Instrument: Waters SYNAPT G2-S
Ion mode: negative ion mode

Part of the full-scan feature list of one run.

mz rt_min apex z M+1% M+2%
304.046 2.92 4.2e3 - - -
236.094 2.92 3.8e3 - - -
335.170 2.92 3.1e3 - - -
523.142 2.92 1.9e3 - - -
229.107 2.92 1.5e3 - - -
440.153 2.92 1.3e3 - - -
443.189 2.92 1.1e3 - - -
301.164 2.92 1.1e3 - - -
449.199 2.92 1.1e3 - - -
565.186 2.92 9.8e2 - - -
427.158 2.92 9.6e2 - - -
385.184 2.92 8.9e2 - - -
326.171 2.92 7.1e2 - - -
361.130 2.92 6.3e2 - - -
194.082 2.93 7.7e3 - - -
113.024 2.93 6.2e3 - - -
849.273 2.93 6.0e3 - - -
223.061 2.93 3.6e3 - - -
463.084 2.93 2.1e3 - - -
557.132 2.93 1.9e3 - - -
435.220 2.93 1.8e3 - - -
847.259 2.93 1.5e3 - - -
371.132 2.93 1.2e3 - - -
363.073 2.93 1.2e3 - - -
333.191 2.93 8.5e2 - - -
329.123 2.93 8.2e2 - - -
258.040 2.93 6.8e2 - - -
201.113 2.96 2.9e3 - - -
204.066 2.96 2.9e3 - - -
461.106 2.96 1.5e3 - - -
183.102 2.96 1.3e3 - - -
389.142 2.96 7.0e2 - - -
307.139 2.98 4.7e3 - - -
477.100 2.98 3.8e3 - - -
573.050 2.98 3.7e3 - - -
467.056 2.98 3.2e3 - - -
119.050 2.98 2.1e3 - - -
301.085 2.98 2.0e3 - - -
303.107 2.98 1.5e3 - - -
415.140 2.98 1.2e3 - - -
285.005 2.98 1.0e3 - - -
221.084 2.98 8.7e2 - - -
313.165 2.98 7.4e2 - - -
307.175 2.98 6.5e2 - - -
225.054 2.98 5.7e2 - - -
228.123 3.00 7.4e3 - - -
171.102 3.00 6.1e3 - - -
416.190 3.00 5.3e3 - - -
256.119 3.00 3.0e3 - - -
595.125 3.00 2.8e3 - - -
1003.195 3.00 2.3e3 - - -
482.198 3.00 1.7e3 - - -
828.212 3.00 1.4e3 - - -
362.161 3.00 1.3e3 - - -
514.154 3.00 1.1e3 - - -
424.159 3.00 1.1e3 - - -
153.092 3.00 1.1e3 - - -
397.112 3.00 1.1e3 - - -
343.103 3.00 9.1e2 - - -
351.216 3.00 8.8e2 - - -
1101.161 3.00 7.9e2 - - -
481.096 3.00 7.8e2 - - -
257.139 3.00 5.7e2 - - -
559.092 3.00 4.9e2 - - -
416.153 3.01 4.9e3 - - -
318.136 3.01 3.8e3 - - -
206.082 3.01 2.8e3 - - -
427.194 3.01 2.7e3 - - -
155.108 3.01 2.3e3 - - -
337.056 3.01 2.0e3 - - -
491.152 3.01 1.9e3 - - -
353.027 3.01 1.6e3 - - -
465.101 3.01 1.4e3 - - -
164.071 3.01 7.4e2 - - -
301.058 3.01 6.3e2 - - -
268.119 3.01 5.6e2 - - -
212.092 3.01 5.3e2 - - -
164.035 3.03 5.2e3 - - -
239.090 3.03 2.1e3 - - -
413.142 3.03 1.5e3 - - -
1033.199 3.03 1.5e3 1 50 -
203.082 3.03 1.3e3 - - -
196.061 3.03 1.1e3 - - -
285.039 3.03 9.7e2 - - -
180.912 3.03 5.0e2 - - -
283.060 3.05 1.6e3 - - -
187.097 3.05 1.3e3 - - -
1131.161 3.05 8.6e2 - - -
418.160 3.05 7.8e2 - - -
251.127 3.05 5.5e2 - - -
475.119 3.05 5.0e2 - - -
290.014 3.05 4.2e2 - - -
443.151 3.05 4.2e2 - - -
469.096 3.07 2.8e3 - - -
380.173 3.07 2.1e3 1 24 -
536.124 3.07 1.3e3 1 50 -
339.072 3.07 1.2e3 - - -
273.170 3.07 1.0e3 - - -
339.053 3.07 8.0e2 - - -
382.014 3.07 7.9e2 - - -
333.191 3.07 6.0e2 - - -
415.193 3.07 5.8e2 - - -
419.190 3.07 5.2e2 - - -
397.148 3.08 4.4e3 1 18 -
371.131 3.08 4.0e3 1 20 -
294.097 3.08 2.8e3 - - -
287.149 3.08 2.4e3 - - -
129.092 3.08 1.8e3 - - -
403.157 3.08 1.7e3 - - -
531.076 3.08 1.7e3 - - -
257.081 3.08 1.5e3 - - -
524.212 3.08 1.2e3 - - -
341.088 3.08 1.2e3 - - -
305.159 3.08 1.2e3 - - -
333.154 3.08 8.9e2 - - -
617.143 3.08 8.6e2 - - -
359.073 3.08 8.2e2 - - -
295.129 3.08 8.0e2 - - -
535.105 3.08 8.0e2 - - -
387.105 3.08 6.8e2 - - -
178.087 3.08 6.2e2 - - -
229.017 3.08 5.4e2 - - -
285.134 3.08 5.0e2 - - -
330.100 3.08 4.4e2 - - -
367.183 3.10 7.0e3 - - -
165.019 3.10 5.4e3 - - -
199.097 3.10 4.6e3 - - -
503.079 3.10 4.5e3 - - -
113.024 3.10 4.1e3 - - -
292.046 3.10 3.3e3 - - -
469.072 3.10 2.6e3 - - -
258.134 3.10 2.0e3 - - -
346.131 3.10 1.9e3 - - -
231.087 3.10 1.7e3 - - -
415.157 3.10 1.2e3 - - -
398.110 3.10 9.6e2 - - -
515.074 3.10 8.0e2 - - -
372.146 3.10 7.2e2 - - -
379.175 3.10 6.7e2 - - -
150.093 3.10 5.7e2 - - -
328.138 3.10 5.6e2 - - -
441.084 3.10 5.6e2 - - -
379.139 3.10 4.7e2 - - -
405.117 3.12 5.4e3 - - -
308.076 3.12 4.6e3 - - -
289.165 3.12 2.9e3 1 20 -
609.140 3.12 2.8e3 - - -
565.115 3.12 2.0e3 - - -
223.061 3.12 1.4e3 - - -
518.162 3.12 1.2e3 1 48 -
333.119 3.12 7.9e2 - - -
411.128 3.12 7.2e2 - - -
360.136 3.12 5.1e2 - - -
433.075 3.15 3.6e3 - - -
209.045 3.15 1.7e3 - - -
373.148 3.15 1.3e3 - - -
124.008 3.15 7.1e2 - - -
229.108 3.15 6.8e2 - - -
374.127 3.15 5.5e2 - - -
409.112 3.15 5.3e2 - - -
167.071 3.15 4.8e2 - - -
183.103 3.16 5.5e3 - - -
211.061 3.16 2.2e3 - - -
307.175 3.16 2.2e3 - - -
306.138 3.16 2.1e3 - - -
539.119 3.16 1.2e3 - - -
302.052 3.16 1.1e3 - - -
282.097 3.16 6.8e2 - - -
364.182 3.16 5.9e2 - - -
253.055 3.16 5.9e2 - - -
331.119 3.16 4.6e2 - - -
379.211 3.18 3.7e3 - - -
735.101 3.18 2.8e3 - - -
262.111 3.18 2.8e3 - - -
404.180 3.18 2.7e3 1 33 -
307.139 3.18 2.6e3 - - -
361.129 3.18 1.2e3 - - -
417.174 3.18 1.0e3 - - -
489.138 3.18 8.9e2 - - -
723.102 3.20 4.6e3 - - -
431.189 3.20 4.5e3 - - -
358.148 3.20 3.8e3 - - -
248.092 3.20 3.6e3 - - -
308.152 3.20 3.4e3 - - -
547.143 3.20 1.3e3 - - -
266.138 3.20 1.2e3 - - -
215.129 3.20 8.4e2 - - -
445.169 3.20 5.6e2 - - -
447.187 3.20 4.2e2 - - -
439.158 3.21 3.2e3 - - -
449.105 3.21 2.2e3 1 25 -
276.090 3.21 2.0e3 - - -
273.170 3.21 2.0e3 - - -
467.081 3.21 1.8e3 - - -
365.180 3.21 1.6e3 - - -
171.102 3.21 1.5e3 - - -
389.143 3.21 1.2e3 - - -
647.117 3.21 1.2e3 - - -
648.226 3.21 1.0e3 - - -
199.134 3.21 8.8e2 - - -
